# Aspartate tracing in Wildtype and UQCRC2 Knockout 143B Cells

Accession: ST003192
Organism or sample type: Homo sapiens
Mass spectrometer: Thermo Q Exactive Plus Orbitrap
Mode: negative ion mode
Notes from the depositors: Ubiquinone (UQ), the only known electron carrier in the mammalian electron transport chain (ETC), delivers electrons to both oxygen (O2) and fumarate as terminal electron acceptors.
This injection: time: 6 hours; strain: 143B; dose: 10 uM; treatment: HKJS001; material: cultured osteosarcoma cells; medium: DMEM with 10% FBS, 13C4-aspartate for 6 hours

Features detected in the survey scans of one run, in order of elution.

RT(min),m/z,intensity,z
15.34,157.128,6.6e4,-
15.34,159.893,2.6e4,-
15.34,152.982,2.5e4,-
15.34,172.097,2.3e4,-
15.34,138.055,2.3e4,-
15.36,115.002,2.4e4,-
15.39,101.023,2.0e5,-
15.39,157.115,6.2e4,-
15.39,151.050,2.9e4,-
15.39,120.044,2.6e4,-
15.39,195.138,2.5e4,-
15.39,183.066,2.3e4,-
15.41,134.981,2.5e4,-
15.44,98.023,2.0e5,-
15.44,157.117,3.6e4,-
15.44,145.061,2.8e4,-
15.46,131.035,9.5e4,-
15.46,160.050,4.9e4,-
15.46,198.077,4.3e4,-
15.46,116.922,3.4e4,-
15.46,135.055,3.3e4,-
15.46,228.088,3.2e4,-
15.49,145.051,1.6e5,-
15.49,148.050,1.5e5,-
15.49,125.034,8.1e4,-
15.49,133.051,7.2e4,-
15.49,108.019,6.5e4,-
15.49,119.024,5.5e4,-
15.49,172.062,5.1e4,-
15.49,149.046,4.6e4,-
15.49,186.077,4.4e4,-
15.49,136.039,4.4e4,-
15.49,177.077,3.8e4,-
15.49,146.035,3.8e4,-
15.49,173.046,3.7e4,-
15.49,113.034,3.7e4,-
15.49,166.061,3.5e4,-
15.49,146.071,3.5e4,-
15.49,165.054,3.4e4,-
15.49,123.019,3.4e4,-
15.49,164.045,3.2e4,-
15.49,129.037,2.6e4,-
15.49,140.034,2.6e4,-
15.49,150.055,2.5e4,-
15.49,198.113,2.4e4,-
15.51,101.023,2.1e5,-
15.51,87.044,1.8e5,-
15.51,116.070,1.8e5,-
15.51,133.013,2.4e4,-
15.51,139.050,2.3e4,-
15.51,179.070,2.3e4,-
15.53,157.115,5.3e4,-
15.53,116.922,4.2e4,-
15.53,75.993,2.7e4,-
15.53,143.034,2.7e4,-
15.53,145.061,2.7e4,-
15.53,72.008,2.5e4,-
15.56,116.933,3.3e4,-
15.56,84.008,3.0e4,-
15.56,209.117,2.5e4,-
15.56,156.138,2.4e4,-
15.58,211.133,3.8e4,-
15.58,186.157,2.3e4,-
15.61,157.115,6.7e4,-
15.61,78.965,3.0e4,-
15.61,130.058,2.7e4,-
15.61,173.045,2.4e4,-
15.63,126.091,2.5e4,-
15.63,156.894,2.4e4,-
15.66,156.102,3.2e4,-
15.66,184.097,2.5e4,-
15.66,164.107,2.5e4,-
15.68,145.050,7.4e4,-
15.70,129.037,2.7e4,-
15.70,126.018,2.6e4,-
15.70,158.943,2.4e4,-
15.73,116.932,4.0e4,-
15.73,152.982,3.1e4,-
15.73,111.080,2.6e4,-
15.73,140.034,2.4e4,-
15.73,156.948,2.4e4,-
15.73,194.951,2.3e4,-
15.75,122.966,3.6e4,-
15.75,105.934,3.3e4,-
15.78,116.923,4.4e4,-
15.78,72.008,2.6e4,-
15.80,145.051,1.8e5,-
15.80,136.050,1.3e5,-
15.80,131.034,9.9e4,-
15.80,108.019,6.0e4,-
15.80,149.046,5.4e4,-
15.80,110.035,4.5e4,-
15.80,177.077,3.9e4,-
15.80,164.045,3.4e4,-
15.80,127.050,3.2e4,-
15.80,228.088,2.8e4,-
15.80,211.169,2.7e4,-
15.80,151.050,2.5e4,-
15.80,226.073,2.5e4,-
15.80,225.089,2.5e4,-
